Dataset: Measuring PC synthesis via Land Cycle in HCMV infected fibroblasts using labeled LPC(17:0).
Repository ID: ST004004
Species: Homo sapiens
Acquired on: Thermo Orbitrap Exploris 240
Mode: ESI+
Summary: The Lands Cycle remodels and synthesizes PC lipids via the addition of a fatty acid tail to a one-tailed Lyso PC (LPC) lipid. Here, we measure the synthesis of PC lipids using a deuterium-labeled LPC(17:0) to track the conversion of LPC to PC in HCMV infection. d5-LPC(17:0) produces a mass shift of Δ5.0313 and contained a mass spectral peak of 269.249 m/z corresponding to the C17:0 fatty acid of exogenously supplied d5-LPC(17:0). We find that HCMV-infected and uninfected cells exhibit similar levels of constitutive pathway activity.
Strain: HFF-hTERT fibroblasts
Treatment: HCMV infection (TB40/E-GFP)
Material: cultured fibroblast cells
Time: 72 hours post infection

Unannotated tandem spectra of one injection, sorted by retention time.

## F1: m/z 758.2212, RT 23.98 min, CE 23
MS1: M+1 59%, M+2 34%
503.107:53 429.088:45 415.038:41 359.028:37 355.070:45 341.018:18 299.062:100 281.051:36 225.043:12 149.045:17

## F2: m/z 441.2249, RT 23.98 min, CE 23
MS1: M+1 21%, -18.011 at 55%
441.225:100 349.670:4 277.079:4 262.773:4 262.756:3 80.948:4 68.085:4

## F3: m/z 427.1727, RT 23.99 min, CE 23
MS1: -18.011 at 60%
427.173:100 401.150:15 265.703:16 228.971:16 170.799:16 105.123:13 102.961:13

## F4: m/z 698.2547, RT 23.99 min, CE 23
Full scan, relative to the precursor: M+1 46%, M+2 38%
672.323:82 518.390:82 496.527:76 415.452:78 295.105:100 228.968:82 195.152:74 167.069:81 91.055:80

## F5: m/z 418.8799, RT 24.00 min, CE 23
373.495:69 340.241:62 224.318:55 202.089:100 100.381:52 87.409:54 80.948:57 80.791:63 55.611:54

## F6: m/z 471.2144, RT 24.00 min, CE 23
471.215:100 443.769:22 228.964:82 155.021:19 144.056:18 128.966:17

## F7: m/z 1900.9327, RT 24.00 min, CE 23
1686.933:23 1113.835:22 335.168:22 331.047:20 228.966:100 192.927:21

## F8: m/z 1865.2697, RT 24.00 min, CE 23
1587.285:61 1289.337:58 1194.791:58 1120.522:62 836.568:57 481.675:56 325.739:62 228.969:66 202.090:100 183.195:57

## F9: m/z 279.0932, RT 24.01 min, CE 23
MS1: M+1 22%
279.093:100 202.090:9 164.871:5 51.976:4

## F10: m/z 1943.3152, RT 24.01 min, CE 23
1847.168:54 911.449:52 442.416:53 435.771:53 419.740:54 388.865:52 282.309:52 222.992:53 202.089:100

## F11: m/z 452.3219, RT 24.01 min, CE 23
413.264:19 373.252:18 228.970:19 202.077:100 163.966:17 121.903:17

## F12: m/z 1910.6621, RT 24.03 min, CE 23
913.104:16 621.062:16 616.449:18 598.424:18 490.954:17 202.078:100 173.809:17 158.669:17

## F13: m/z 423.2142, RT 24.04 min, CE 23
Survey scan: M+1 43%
423.214:100 368.775:6 329.811:6 244.861:6 202.078:23 71.927:5 70.060:7

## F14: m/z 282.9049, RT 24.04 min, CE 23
234.929:19 202.078:100 103.891:17

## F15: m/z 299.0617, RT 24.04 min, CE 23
228.968:18 202.078:100 185.921:16 84.048:15 74.977:13 52.929:15

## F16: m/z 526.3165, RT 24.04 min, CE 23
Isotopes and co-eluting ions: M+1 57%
484.207:18 467.339:21 370.301:22 340.253:18 270.959:20 228.965:22 202.078:100 184.082:20 109.078:19 69.027:19

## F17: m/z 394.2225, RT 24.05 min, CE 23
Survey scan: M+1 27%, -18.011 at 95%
276.468:18 220.608:17 202.078:100 153.508:14 122.222:16 88.978:23 86.709:15 74.470:15 59.941:16 50.352:15

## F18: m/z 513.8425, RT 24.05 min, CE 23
206.786:19 202.078:100 106.088:16 59.993:17

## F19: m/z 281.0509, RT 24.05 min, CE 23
281.052:54 275.913:18 268.750:21 219.239:17 216.179:21 202.078:100 87.981:18 58.023:18 56.018:18

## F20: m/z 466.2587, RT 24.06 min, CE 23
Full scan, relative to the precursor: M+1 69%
409.064:85 347.696:91 312.986:87 260.717:100 243.155:83 203.198:88 196.862:82 101.066:81

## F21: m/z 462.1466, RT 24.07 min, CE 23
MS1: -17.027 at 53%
296.863:31 279.163:24 266.743:28 246.028:22 228.965:100 81.918:23

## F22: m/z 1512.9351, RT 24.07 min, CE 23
1428.567:67 973.487:57 437.204:53 425.524:52 406.528:51 202.089:100

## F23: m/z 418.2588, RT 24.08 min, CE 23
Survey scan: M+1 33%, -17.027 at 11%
412.916:83 246.084:88 88.978:100 66.026:84

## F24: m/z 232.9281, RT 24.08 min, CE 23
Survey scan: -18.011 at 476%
228.966:100 59.063:18

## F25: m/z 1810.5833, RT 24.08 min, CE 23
1796.224:95 1663.140:100 1346.424:83 1115.731:100 791.534:81 660.454:80 334.262:87 152.703:80

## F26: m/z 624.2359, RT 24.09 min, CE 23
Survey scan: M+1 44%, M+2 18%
371.763:79 368.520:96 298.460:93 169.061:85 127.212:85 83.335:100 73.748:87 72.708:85 66.612:79 66.049:79

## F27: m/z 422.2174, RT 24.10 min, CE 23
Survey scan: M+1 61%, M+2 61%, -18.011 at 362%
351.042:90 305.382:98 296.638:91 113.837:89 91.912:98 81.595:100 77.531:88 76.586:87 74.776:92 56.658:87

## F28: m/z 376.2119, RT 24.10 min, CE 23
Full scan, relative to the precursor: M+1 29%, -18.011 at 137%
220.912:88 216.902:80 136.017:100 125.073:91 96.877:79 88.978:90

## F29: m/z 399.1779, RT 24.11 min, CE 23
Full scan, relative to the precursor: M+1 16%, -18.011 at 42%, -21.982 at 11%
399.177:100 268.220:2 244.819:2 221.975:2 144.889:2 116.939:2

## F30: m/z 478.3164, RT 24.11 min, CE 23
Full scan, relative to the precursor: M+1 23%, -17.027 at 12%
375.064:56 346.731:57 297.164:62 250.153:60 228.970:100
